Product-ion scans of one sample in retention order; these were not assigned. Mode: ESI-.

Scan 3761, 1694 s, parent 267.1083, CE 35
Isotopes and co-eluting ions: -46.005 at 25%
97.0576, 127; 120.8362, 56; 146.9464, 162; 151.0188, 420; 160.9315, 116; 169.2166, 235; 178.9031, 999; 205.2144, 62; 207.1225, 506; 221.2151, 584
248.2256, 145

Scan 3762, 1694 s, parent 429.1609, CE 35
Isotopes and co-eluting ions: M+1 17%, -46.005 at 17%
353.2704, 71; 383.1540, 999

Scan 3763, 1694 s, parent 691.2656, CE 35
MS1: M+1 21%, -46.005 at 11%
233.0172, 93; 251.0119, 83; 293.0811, 999; 319.2894, 48; 337.0430, 272; 353.4313, 314; 363.2551, 77; 384.0079, 54; 384.9561, 81; 409.3900, 89
458.1064, 154; 471.0197, 85; 477.3104, 48; 483.1435, 81; 495.1532, 105; 496.3359, 54; 505.3983, 48; 525.5403, 42; 526.4299, 56; 527.0798, 236
540.3935, 46; 545.3846, 58; 567.5007, 84; 575.5649, 133; 576.5666, 139; 594.8918, 83; 601.2030, 114; 605.0920, 99; 645.3141, 126; 646.3124, 46
654.0790, 55; 655.3271, 65; 669.0045, 56; 672.5062, 419; 673.5429, 289; 675.3582, 122

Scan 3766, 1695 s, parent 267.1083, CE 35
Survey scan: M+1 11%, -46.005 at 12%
121.0724, 93; 138.9025, 45; 141.1236, 43; 160.9996, 52; 178.9874, 117; 202.7688, 45; 207.1185, 94; 221.1483, 999; 222.9677, 73; 224.0394, 74

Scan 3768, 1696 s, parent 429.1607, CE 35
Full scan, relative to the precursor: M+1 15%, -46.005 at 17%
191.1583, 63; 192.0716, 69; 226.0682, 103; 249.2277, 268; 277.2607, 41; 333.3471, 44; 341.3808, 173; 350.2702, 44; 353.2575, 106; 383.1872, 999
385.2818, 81; 385.9916, 106; 393.2657, 205; 397.3906, 125; 401.2268, 152; 410.2293, 105; 411.1195, 103

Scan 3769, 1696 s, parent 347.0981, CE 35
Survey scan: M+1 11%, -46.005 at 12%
166.0590, 103; 167.0995, 64; 182.0598, 62; 301.1230, 999

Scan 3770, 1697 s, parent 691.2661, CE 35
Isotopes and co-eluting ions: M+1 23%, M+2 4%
293.0619, 223; 337.2262, 46; 338.9881, 64; 353.2469, 344; 385.0536, 97; 395.3559, 79; 403.3479, 53; 405.2172, 66; 427.2297, 50; 431.5223, 212
440.0462, 56; 451.9830, 72; 526.9249, 134; 553.1021, 72; 558.4933, 65; 559.1894, 100; 573.3097, 135; 600.0613, 63; 629.6342, 85; 633.3645, 70
655.5275, 46; 670.6530, 48; 671.8658, 56; 673.3708, 999; 676.5550, 135; 682.4061, 162

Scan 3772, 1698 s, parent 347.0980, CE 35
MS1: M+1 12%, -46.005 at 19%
166.0371, 294; 167.1122, 92; 182.0761, 60; 301.1614, 999; 328.0615, 64

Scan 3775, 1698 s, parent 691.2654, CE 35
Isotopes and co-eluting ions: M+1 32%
221.2317, 132; 250.8687, 103; 277.3288, 165; 293.2991, 825; 307.0037, 63; 314.0811, 44; 344.0380, 99; 349.2051, 131; 353.2353, 271; 408.9776, 75
430.8466, 67; 436.2126, 163; 440.0641, 100; 471.2571, 198; 516.2170, 437; 525.9255, 283; 527.5328, 109; 529.3978, 59; 531.3074, 166; 576.4047, 427
604.2537, 788; 629.2457, 53; 645.3682, 122; 654.0822, 281; 656.0269, 53; 672.1472, 447; 673.4356, 999; 674.4920, 282

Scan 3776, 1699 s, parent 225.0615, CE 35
136.9789, 75; 178.9634, 999; 206.9647, 106

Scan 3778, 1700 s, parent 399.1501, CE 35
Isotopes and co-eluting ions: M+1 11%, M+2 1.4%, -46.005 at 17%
353.1831, 999

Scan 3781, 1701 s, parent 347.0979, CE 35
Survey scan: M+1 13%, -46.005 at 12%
166.0830, 122; 301.1390, 999

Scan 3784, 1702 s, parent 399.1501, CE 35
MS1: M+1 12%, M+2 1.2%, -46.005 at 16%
353.1873, 999

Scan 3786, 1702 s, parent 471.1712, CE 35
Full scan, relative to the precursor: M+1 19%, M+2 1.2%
157.0474, 44; 161.0100, 42; 175.0338, 88; 295.1694, 97; 353.2514, 999; 409.3029, 76; 411.2009, 132; 425.0285, 49; 453.3466, 183

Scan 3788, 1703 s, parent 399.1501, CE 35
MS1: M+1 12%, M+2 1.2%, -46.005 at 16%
354.3069, 999

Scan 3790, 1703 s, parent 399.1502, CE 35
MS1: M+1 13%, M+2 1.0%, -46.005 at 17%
353.2353, 999

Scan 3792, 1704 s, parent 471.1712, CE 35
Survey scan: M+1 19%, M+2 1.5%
161.0610, 119; 174.9187, 125; 295.1429, 170; 353.2107, 999; 409.1090, 97; 411.2582, 279; 425.0827, 101; 427.2868, 41; 435.1990, 57; 453.1892, 380

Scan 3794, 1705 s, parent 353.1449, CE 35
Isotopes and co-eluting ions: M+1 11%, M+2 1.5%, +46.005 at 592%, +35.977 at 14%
161.0465, 91; 221.0934, 999; 307.0867, 54

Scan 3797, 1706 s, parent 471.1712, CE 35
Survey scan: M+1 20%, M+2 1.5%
157.0472, 75; 160.9751, 51; 175.0159, 125; 295.2234, 165; 353.1587, 999; 409.2425, 74; 411.2236, 310; 425.3015, 87; 433.3006, 60; 453.1915, 330

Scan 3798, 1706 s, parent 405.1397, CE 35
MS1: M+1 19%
197.0337, 48; 243.1540, 64; 359.2239, 999

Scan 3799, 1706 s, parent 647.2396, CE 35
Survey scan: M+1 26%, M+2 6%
207.1478, 91; 248.8761, 363; 292.7343, 276; 305.2175, 41; 353.3068, 999; 482.1663, 87; 561.3180, 69; 603.2355, 100; 616.6014, 62; 629.0817, 53

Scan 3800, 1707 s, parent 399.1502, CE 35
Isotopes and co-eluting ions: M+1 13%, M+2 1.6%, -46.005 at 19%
354.1760, 999; 382.1425, 60

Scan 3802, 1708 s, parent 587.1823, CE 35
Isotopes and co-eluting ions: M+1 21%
249.0438, 49; 501.3760, 63; 541.1773, 93; 543.2010, 999; 569.2946, 50

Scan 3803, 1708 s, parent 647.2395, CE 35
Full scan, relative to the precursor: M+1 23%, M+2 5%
249.0891, 311; 292.8367, 436; 353.1768, 999; 407.1194, 49; 449.0877, 47; 482.2197, 101; 515.4528, 40; 551.1686, 93; 561.2659, 333; 601.0833, 59
602.7272, 108; 616.3701, 126; 628.0767, 85; 628.7462, 101

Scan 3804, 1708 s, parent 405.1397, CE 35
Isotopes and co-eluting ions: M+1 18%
197.1340, 42; 359.2383, 999

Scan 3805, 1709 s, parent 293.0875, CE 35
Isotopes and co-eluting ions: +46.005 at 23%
128.8299, 194; 144.9945, 374; 147.1849, 76; 155.9159, 64; 158.8759, 159; 163.1791, 116; 169.1813, 46; 172.9230, 101; 173.8099, 107; 176.8243, 181
184.1938, 242; 197.0769, 223; 221.0700, 247; 231.2680, 49; 233.1363, 46; 247.0214, 76; 248.9886, 384; 256.8907, 128; 263.3141, 50; 275.1246, 999

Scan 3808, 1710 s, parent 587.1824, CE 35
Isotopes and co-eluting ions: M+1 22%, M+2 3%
248.9352, 75; 483.3707, 95; 501.1308, 124; 543.2786, 999; 568.9982, 54

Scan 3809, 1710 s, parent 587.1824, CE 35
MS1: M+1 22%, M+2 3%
484.1522, 153; 502.4639, 104; 543.1171, 240; 544.2238, 999; 569.7369, 79

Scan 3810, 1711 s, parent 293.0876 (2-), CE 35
94.8904, 77; 108.1474, 45; 112.0721, 173; 123.1246, 49; 128.6370, 81; 130.1500, 280; 137.9681, 459; 144.9337, 399; 156.9787, 542; 159.0168, 174
161.1709, 251; 171.0237, 121; 175.1266, 352; 179.0757, 354; 181.2620, 53; 183.9710, 999; 190.8089, 105; 203.9778, 73; 212.8150, 166; 221.0984, 73
231.1634, 153; 233.0583, 473; 247.2486, 104; 249.1570, 280; 259.1389, 58; 261.0706, 133; 264.9123, 72; 275.2251, 778

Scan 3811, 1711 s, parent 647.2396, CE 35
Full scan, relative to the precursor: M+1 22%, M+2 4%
231.1819, 206; 248.9796, 524; 292.8959, 433; 333.0456, 156; 335.1705, 67; 352.6840, 164; 353.3354, 999; 405.4706, 50; 457.5324, 71; 485.2805, 125
532.1185, 44; 561.0616, 140; 602.3422, 121; 611.4830, 43; 617.9573, 40; 628.3939, 41; 629.2848, 303

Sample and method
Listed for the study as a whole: Petroselinum crispum, blank sample
Mass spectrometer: LTQ-FT (Thermo Fisher Scientific)
This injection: cultivar: Paramount; tissue: shoot; treatment: cultivation shelf grown; organism: Petroselinum crispum
Dataset: LC-MS analysis of parsley
Accession: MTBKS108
